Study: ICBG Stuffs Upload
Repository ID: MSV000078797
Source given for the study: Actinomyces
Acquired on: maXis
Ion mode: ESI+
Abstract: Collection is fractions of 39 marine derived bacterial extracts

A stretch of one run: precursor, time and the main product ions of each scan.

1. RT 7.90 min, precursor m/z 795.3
661.3	88
661.2	83
660.3	502
659.3	999
488.6	118
486.4	92
474.3	95
456.8	95
393.2	83
378.9	94
250.9	83
235.1	99
228.0	113
226.9	157

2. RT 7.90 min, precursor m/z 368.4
368.4	999
303.2	93
211.1	175
174.1	190
135.1	234
131.4	229
106.9	44
94.0	112

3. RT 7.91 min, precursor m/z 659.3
659.4	24
659.3	999
653.3	16
630.9	15
540.6	15
394.1	17
393.2	22
392.2	21
391.2	54
263.1	15
252.9	22
226.9	15
206.4	16
109.1	15

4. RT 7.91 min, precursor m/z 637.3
637.3	214
583.2	157
582.2	476
581.2	999
526.2	200
525.2	346
469.1	200
394.1	175
393.1	626
338.0	151
337.0	906
239.0	144
163.0	141
147.1	119

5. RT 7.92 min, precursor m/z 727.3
725.5	55
685.4	52
669.5	60
661.3	139
660.6	60
660.3	407
659.3	999
492.4	57
436.8	67
410.4	59
391.2	62
366.9	55
322.9	55
230.9	61

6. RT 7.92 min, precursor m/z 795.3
795.5	289
748.5	179
731.9	172
727.2	220
677.3	190
661.3	227
660.3	620
659.3	999
548.8	165
526.8	158
498.8	158
222.2	165
159.0	190
158.1	155

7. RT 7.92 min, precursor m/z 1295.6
863.7	68
738.8	71
697.3	80
677.3	91
664.7	69
661.3	199
660.3	462
659.5	68
659.4	88
659.3	999
391.2	71
226.9	131
177.0	94
159.0	68

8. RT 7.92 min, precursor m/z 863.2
861.5	280
660.4	248
660.3	430
659.3	999
483.3	285
434.8	269
358.3	274
265.1	264
227.0	310
226.9	890
197.1	274
159.0	735
91.0	264
57.1	254

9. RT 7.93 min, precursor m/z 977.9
662.3	344
660.3	269
660.3	236
659.3	999
638.9	217
522.4	288
393.1	254
362.9	424
338.2	254
242.3	212
226.9	283
181.0	264
178.6	221
159.0	363

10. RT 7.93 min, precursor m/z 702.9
700.9	48
677.3	64
661.3	171
660.3	629
659.4	77
659.3	999
406.3	49
364.9	46
362.9	49
361.1	46
300.9	46
226.9	261
159.0	146
157.1	47

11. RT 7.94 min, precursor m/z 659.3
659.3	999
659.2	132
657.5	130
557.5	127
495.3	165
486.4	125
402.0	158
338.9	127
330.9	119
294.9	130
275.0	122
205.0	155
193.1	178
133.0	150

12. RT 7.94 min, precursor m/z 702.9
699.6	252
681.5	184
661.3	194
660.3	566
659.3	689
642.6	165
389.2	155
329.2	155
291.2	162
261.1	168
228.0	168
227.0	999
223.1	188
159.0	640

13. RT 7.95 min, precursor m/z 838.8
638.4	171
530.6	160
501.5	160
460.4	188
430.9	228
363.9	213
362.9	299
331.1	192
294.9	352
228.0	188
227.0	320
227.0	999
159.0	412
68.8	160

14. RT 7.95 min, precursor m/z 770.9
770.9	235
768.4	206
751.0	244
736.9	216
702.1	230
687.7	197
394.2	249
362.9	352
294.9	277
227.0	999
211.3	239
159.0	244
159.0	375
123.1	202

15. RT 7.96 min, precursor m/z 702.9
661.3	225
660.3	389
659.3	218
659.3	291
407.3	187
373.3	190
371.2	218
366.9	210
362.9	237
299.0	202
236.8	206
227.0	999
201.3	190
159.0	560

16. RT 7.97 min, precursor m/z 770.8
768.6	216
738.0	230
685.6	216
463.3	221
389.3	235
371.2	269
362.9	298
347.2	207
291.2	255
228.0	230
227.0	999
159.0	577
120.6	211
115.0	216

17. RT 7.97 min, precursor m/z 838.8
836.8	169
677.1	180
628.1	156
556.8	156
483.3	169
430.9	224
363.0	163
362.9	390
270.2	166
227.0	999
204.4	183
159.0	322
149.1	163
133.0	173

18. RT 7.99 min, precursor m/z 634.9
631.1	244
587.1	277
562.0	300
533.4	225
431.4	225
342.3	258
298.9	220
227.0	999
195.0	244
159.0	961
130.5	216
105.1	220
98.8	244
66.3	211

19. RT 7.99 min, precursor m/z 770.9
767.5	124
708.9	144
702.5	114
599.5	129
430.9	131
430.7	121
404.3	139
371.1	129
362.9	216
309.1	117
227.0	999
103.6	117
83.7	117
52.0	117

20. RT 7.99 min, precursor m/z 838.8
727.6	191
696.7	181
430.9	393
430.9	195
372.2	156
364.9	152
362.9	755
304.8	159
294.9	159
228.0	301
226.9	999
161.0	181
76.8	237
54.7	166

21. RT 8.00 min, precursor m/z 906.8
863.5	187
430.9	210
424.2	168
362.9	161
348.5	161
333.9	158
298.9	187
278.5	177
227.0	999
195.1	171
159.0	217
135.0	161
121.1	161
97.4	164

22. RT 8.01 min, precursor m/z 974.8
815.6	241
447.3	251
430.9	241
429.3	295
415.2	256
377.0	266
335.2	241
305.2	246
301.2	285
228.5	256
227.0	999
200.9	236
159.0	271
137.1	266

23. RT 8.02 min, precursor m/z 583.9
583.9	999
582.4	331
552.3	310
436.8	275
420.9	262
414.3	303
402.2	358
335.2	310
312.9	269
227.0	317
190.7	317
153.1	282
137.1	303
103.1	262

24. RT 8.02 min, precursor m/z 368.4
368.5	248
368.4	999
322.5	294
312.3	274
310.2	313
294.2	281
283.3	163
243.0	248
184.9	359
181.0	215
168.1	157
146.2	46

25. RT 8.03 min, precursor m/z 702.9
700.0	260
634.4	187
473.3	190
472.4	198
449.3	187
296.9	202
267.1	249
226.9	999
182.1	233
159.0	486
144.7	225
141.1	222
118.2	225
94.6	206

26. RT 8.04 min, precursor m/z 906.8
699.5	158
570.9	155
566.9	146
498.9	210
477.4	143
373.1	168
371.2	158
366.9	180
362.9	381
305.2	165
294.9	299
283.3	143
226.9	999
159.0	155

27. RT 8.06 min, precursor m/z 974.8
533.9	285
493.3	269
459.4	335
450.8	318
430.9	549
364.9	291
294.9	269
228.0	478
227.0	258
227.0	999
226.9	302
192.9	313
189.2	252
121.5	269

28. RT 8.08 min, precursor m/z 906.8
847.7	175
599.4	178
566.8	178
512.8	192
430.9	256
402.9	172
364.1	172
363.0	249
362.9	541
294.9	333
229.0	178
227.0	999
159.0	333
86.2	215

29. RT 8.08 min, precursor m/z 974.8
831.6	212
740.8	212
695.8	221
654.5	221
629.3	221
566.9	303
498.9	333
468.1	221
430.9	675
363.9	238
362.9	333
295.9	242
226.9	999
100.7	225

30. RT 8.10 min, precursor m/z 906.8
702.6	205
510.3	201
472.8	190
470.2	194
430.9	216
402.2	186
362.9	306
345.2	190
293.1	212
229.0	186
228.0	190
227.0	999
159.0	250
140.0	179

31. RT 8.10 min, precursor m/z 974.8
595.1	130
569.4	139
452.2	139
451.2	136
430.9	332
367.2	145
362.9	510
361.2	136
242.9	154
228.0	238
227.0	999
221.1	166
179.1	160
159.0	235

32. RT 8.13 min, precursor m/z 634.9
635.1	249
634.9	428
633.4	270
591.4	214
487.3	205
429.3	205
421.3	205
362.9	227
361.3	214
285.2	218
227.0	292
227.0	999
164.0	218
159.0	628

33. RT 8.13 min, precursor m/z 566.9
507.4	170
460.8	174
441.3	186
395.7	194
390.9	182
300.9	389
273.2	170
266.1	159
255.2	159
227.0	999
161.0	155
159.0	519
102.3	174
93.9	190

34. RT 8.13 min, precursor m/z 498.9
497.4	284
496.8	302
496.3	265
485.4	284
359.3	271
341.2	333
315.2	290
287.2	265
172.8	259
159.0	259
159.0	999
115.1	265
99.5	271
79.9	364

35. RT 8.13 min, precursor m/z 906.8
527.5	221
501.1	187
434.3	183
430.9	610
362.9	648
320.9	183
301.1	191
294.9	290
233.7	183
227.0	999
160.0	187
159.0	282
159.0	431
108.5	206

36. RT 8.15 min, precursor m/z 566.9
564.4	302
530.3	250
419.3	206
241.9	202
226.9	999
205.1	197
179.1	219
176.1	206
162.9	223
159.0	434
156.9	193
113.1	272
104.1	263
99.1	193

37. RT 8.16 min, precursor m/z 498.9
444.4	585
410.3	682
295.2	585
230.9	536
230.0	609
227.0	901
185.1	560
184.9	646
171.1	634
162.9	621
160.0	560
159.0	999
91.0	536
55.8	597

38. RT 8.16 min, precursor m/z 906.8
873.6	234
849.6	225
700.4	220
634.9	239
431.0	306
430.9	585
364.9	351
362.9	927
349.3	239
288.9	211
226.9	999
172.1	248
159.0	531
86.2	248

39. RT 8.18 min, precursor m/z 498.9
496.8	353
496.3	232
457.3	226
361.2	276
352.9	237
332.9	315
277.2	265
251.1	237
231.0	210
226.9	265
163.9	237
159.0	999
93.2	326
91.0	215

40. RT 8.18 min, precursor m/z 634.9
601.4	165
402.3	163
336.2	174
308.1	198
281.1	151
264.1	148
229.3	163
228.0	281
227.0	999
159.0	700
123.7	163
111.1	168
80.9	183
55.3	151

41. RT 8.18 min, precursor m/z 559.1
559.4	336
559.1	999
557.5	424
556.3	239
514.5	244
463.3	249
462.3	253
459.1	229
452.8	229
349.9	234
346.0	249
280.1	253
159.0	249
132.1	244

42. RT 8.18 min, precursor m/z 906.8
770.0	181
718.0	174
682.3	228
511.4	201
443.3	189
434.3	212
430.9	201
430.9	293
362.9	552
297.0	177
294.9	266
230.9	185
227.0	999
159.0	382

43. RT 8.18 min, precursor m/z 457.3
457.3	999
413.4	152
403.3	200
375.3	173
315.1	166
314.1	166
303.1	190
227.0	162
203.1	149
184.9	162
181.0	142
141.0	152
122.7	128
74.0	128

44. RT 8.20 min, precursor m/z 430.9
431.3	242
429.3	236
429.3	218
322.9	236
321.2	285
294.2	248
265.1	218
227.9	230
227.0	230
227.0	533
160.0	254
159.0	999
91.0	206
88.5	351

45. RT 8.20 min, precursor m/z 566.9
565.4	132
563.4	129
532.9	155
428.3	132
265.9	132
263.1	135
237.8	135
228.0	129
227.0	808
181.0	144
159.0	129
159.0	999
133.1	141
110.1	144

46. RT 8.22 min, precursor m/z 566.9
564.3	242
563.4	167
491.5	174
417.9	164
305.2	181
298.9	192
271.9	160
262.9	174
227.9	185
227.0	999
159.0	715
104.6	160
65.9	199
49.2	160

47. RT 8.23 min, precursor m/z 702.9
700.5	119
699.5	104
678.1	115
678.1	106
670.9	100
629.8	113
627.1	152
554.9	100
437.8	119
363.0	102
227.0	999
216.9	138
163.0	104
159.0	597

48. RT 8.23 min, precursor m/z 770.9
654.7	101
525.8	94
399.2	86
375.2	85
362.9	145
294.9	111
264.9	92
261.1	88
253.1	97
227.0	999
197.1	104
159.0	353
135.4	83
68.4	102

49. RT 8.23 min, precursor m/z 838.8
836.4	128
796.5	131
764.2	157
479.3	126
432.0	157
430.9	193
362.9	134
295.2	121
294.9	134
228.0	164
226.9	999
159.0	457
138.3	144
66.8	126

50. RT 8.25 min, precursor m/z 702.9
700.0	156
699.6	187
699.5	175
667.4	165
664.6	156
479.3	153
434.9	180
379.2	165
294.9	265
249.1	153
227.0	999
159.0	605
120.1	171
110.2	150

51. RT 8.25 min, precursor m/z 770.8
768.7	160
711.4	157
654.8	151
430.9	188
362.9	260
348.2	134
302.2	160
227.0	999
226.8	180
221.1	168
159.0	594
127.6	131
95.4	171
57.0	160

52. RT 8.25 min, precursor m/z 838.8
769.6	102
753.0	104
662.8	96
620.8	96
488.4	102
430.9	189
362.9	293
229.0	113
229.0	164
227.0	999
175.1	100
159.0	517
136.4	113
113.8	102

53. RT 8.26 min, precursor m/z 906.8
673.3	103
635.7	137
632.8	105
455.3	119
430.9	373
362.9	319
296.9	117
271.0	117
227.0	999
203.6	110
159.0	172
153.9	126
93.0	126
51.2	147

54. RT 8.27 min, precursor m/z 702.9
703.2	159
702.6	125
700.6	159
660.1	146
571.3	141
568.4	131
495.8	123
427.3	143
405.3	133
362.9	166
294.9	123
267.8	166
226.9	999
159.0	469

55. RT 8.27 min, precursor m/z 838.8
838.5	146
837.1	119
430.9	166
362.9	574
299.9	136
227.0	999
219.2	131
209.4	139
206.3	143
159.0	727
91.0	124
87.4	153
80.1	119
45.5	136

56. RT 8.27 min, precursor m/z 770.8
771.2	129
767.5	127
496.8	112
490.9	112
459.3	117
430.9	191
373.3	117
362.9	213
257.1	134
226.9	999
177.0	120
159.0	523
158.9	129
133.0	112

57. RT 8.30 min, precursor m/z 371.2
371.2	343
371.1	394
369.4	252
369.3	172
369.3	394
368.4	999
365.8	293
303.2	383
263.1	343
244.6	414
183.1	333
126.8	474
115.4	91
115.3	575

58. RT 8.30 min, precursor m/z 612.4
612.4	999
610.7	277
609.3	293
539.1	342
531.5	310
420.2	266
389.3	288
299.1	266
249.1	271
229.6	255
227.0	271
203.0	315
190.8	255
135.0	261

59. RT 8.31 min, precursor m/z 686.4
686.8	936
686.4	999
684.6	708
684.5	607
683.6	670
652.9	645
522.3	543
488.4	619
449.8	543
345.2	569
264.6	543
235.1	569
234.0	581
144.0	619

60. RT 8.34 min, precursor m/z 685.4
685.8	77
685.6	142
685.5	79
685.4	999
683.6	87
682.8	108
628.6	81
618.5	96
373.2	102
285.0	79
276.2	79
275.1	79
260.6	91
125.8	105
